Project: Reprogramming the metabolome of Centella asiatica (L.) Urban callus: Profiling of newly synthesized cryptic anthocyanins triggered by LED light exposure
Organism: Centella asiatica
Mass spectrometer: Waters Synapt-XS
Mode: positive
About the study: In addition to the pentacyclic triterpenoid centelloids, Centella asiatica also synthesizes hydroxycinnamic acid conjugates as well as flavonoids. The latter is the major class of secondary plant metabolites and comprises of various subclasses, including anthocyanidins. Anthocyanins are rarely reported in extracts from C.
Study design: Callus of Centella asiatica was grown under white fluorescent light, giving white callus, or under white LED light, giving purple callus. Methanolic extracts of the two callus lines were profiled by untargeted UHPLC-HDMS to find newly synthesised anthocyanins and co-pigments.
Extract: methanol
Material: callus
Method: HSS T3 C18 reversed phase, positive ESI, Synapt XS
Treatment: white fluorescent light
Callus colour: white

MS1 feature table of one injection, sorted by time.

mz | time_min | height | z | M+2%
568.174 | 9.75 | 2.9e2 | - | -
568.197 | 9.75 | 2.2e2 | - | -
501.190 | 9.76 | 5.5e2 | - | -
224.149 | 9.76 | 4.0e2 | - | -
720.333 | 9.76 | 3.8e2 | 1 | -
187.144 | 9.76 | 2.7e2 | - | -
171.164 | 9.76 | 2.6e2 | - | -
1151.315 | 9.76 | 2.2e2 | - | -
537.177 | 9.77 | 3.1e2 | - | -
339.156 | 9.77 | 2.0e2 | - | -
462.314 | 9.78 | 2.2e2 | - | -
436.253 | 9.78 | 2.0e2 | - | -
280.121 | 9.78 | 2.5e2 | - | -
194.137 | 9.79 | 2.0e2 | - | -
174.148 | 9.79 | 2.1e2 | - | -
163.056 | 9.79 | 2.0e2 | - | -
423.137 | 9.79 | 3.6e2 | - | -
569.180 | 9.79 | 2.5e2 | - | -
280.126 | 9.79 | 2.4e2 | - | -
505.169 | 9.80 | 2.8e2 | 2 | -
617.209 | 9.80 | 4.9e2 | 1 | -
690.317 | 9.80 | 2.6e2 | - | -
200.006 | 9.80 | 2.2e2 | - | -
343.149 | 9.80 | 4.9e2 | - | -
437.152 | 9.80 | 3.5e2 | 1 | -
505.153 | 9.80 | 2.4e2 | - | -
548.183 | 9.80 | 2.4e2 | - | -
325.140 | 9.81 | 2.5e2 | - | -
548.153 | 9.82 | 2.2e2 | - | -
452.291 | 9.82 | 3.4e2 | 1 | -
163.055 | 9.82 | 2.5e2 | - | -
247.190 | 9.82 | 6.1e2 | - | -
504.267 | 9.82 | 2.4e2 | - | -
861.379 | 9.82 | 1.9e2 | - | -
655.292 | 9.83 | 3.6e2 | - | -
655.316 | 9.83 | 4.2e2 | - | -
353.168 | 9.83 | 3.6e2 | - | -
195.083 | 9.84 | 4.6e2 | - | -
514.187 | 9.84 | 4.5e2 | - | -
720.330 | 9.84 | 2.2e2 | 1 | -
280.126 | 9.84 | 2.7e2 | - | -
720.350 | 9.84 | 2.5e2 | - | -
194.134 | 9.84 | 2.3e2 | - | -
365.221 | 9.85 | 3.5e2 | - | -
535.151 | 9.85 | 2.4e2 | - | -
359.275 | 9.85 | 2.2e2 | - | -
533.260 | 9.85 | 2.0e2 | - | -
436.257 | 9.85 | 2.0e2 | - | -
439.200 | 9.85 | 5.2e2 | - | -
325.174 | 9.86 | 6.7e2 | - | -
629.247 | 9.86 | 4.3e2 | - | -
434.243 | 9.86 | 4.2e2 | - | -
625.292 | 9.86 | 2.7e2 | - | -
533.245 | 9.86 | 2.2e2 | - | -
399.203 | 9.86 | 3.2e2 | - | -
323.157 | 9.86 | 2.0e2 | - | -
656.302 | 9.87 | 2.8e2 | 1 | -
171.166 | 9.87 | 2.8e2 | - | -
661.274 | 9.87 | 5.2e2 | 1 | -
548.671 | 9.87 | 2.6e2 | 2 | -
656.325 | 9.88 | 4.0e2 | 1 | -
354.321 | 9.88 | 2.8e2 | - | -
551.167 | 9.88 | 2.7e2 | - | -
280.129 | 9.88 | 2.5e2 | - | -
295.136 | 9.88 | 2.2e2 | - | -
548.168 | 9.88 | 3.8e2 | - | -
551.151 | 9.88 | 3.0e2 | - | -
548.679 | 9.89 | 3.4e2 | - | -
177.109 | 9.89 | 2.5e2 | - | -
626.305 | 9.89 | 5.9e2 | 1 | -
599.201 | 9.89 | 1.9e2 | - | -
631.263 | 9.90 | 4.5e2 | 1 | 21
359.268 | 9.90 | 2.0e2 | - | -
221.140 | 9.90 | 3.5e2 | - | -
887.389 | 9.90 | 2.2e2 | 1 | -
163.094 | 9.90 | 2.0e2 | - | -
887.413 | 9.90 | 2.0e2 | 1 | -
882.428 | 9.90 | 2.4e2 | - | -
345.202 | 9.91 | 3.3e2 | - | -
1113.551 | 9.91 | 4.5e2 | 1 | 33
249.137 | 9.91 | 4.2e2 | - | -
1113.518 | 9.91 | 3.4e2 | 1 | 30
217.106 | 9.91 | 2.6e2 | - | -
447.268 | 9.91 | 2.3e2 | - | -
280.121 | 9.91 | 2.6e2 | - | -
163.089 | 9.91 | 2.0e2 | - | -
383.187 | 9.92 | 3.9e2 | - | -
1355.556 | 9.92 | 2.6e2 | - | -
442.307 | 9.92 | 2.0e2 | - | -
235.117 | 9.92 | 2.0e2 | - | -
205.105 | 9.92 | 5.1e2 | - | -
649.281 | 9.92 | 4.8e2 | 1 | -
330.142 | 9.92 | 2.9e2 | - | -
1355.502 | 9.92 | 2.1e2 | - | -
728.358 | 9.92 | 2.0e2 | - | -
667.291 | 9.93 | 5.6e2 | 1 | -
247.188 | 9.93 | 3.7e2 | - | -
649.272 | 9.93 | 3.5e2 | 1 | -
1355.588 | 9.93 | 2.6e2 | 1 | -
174.144 | 9.93 | 2.8e2 | - | -
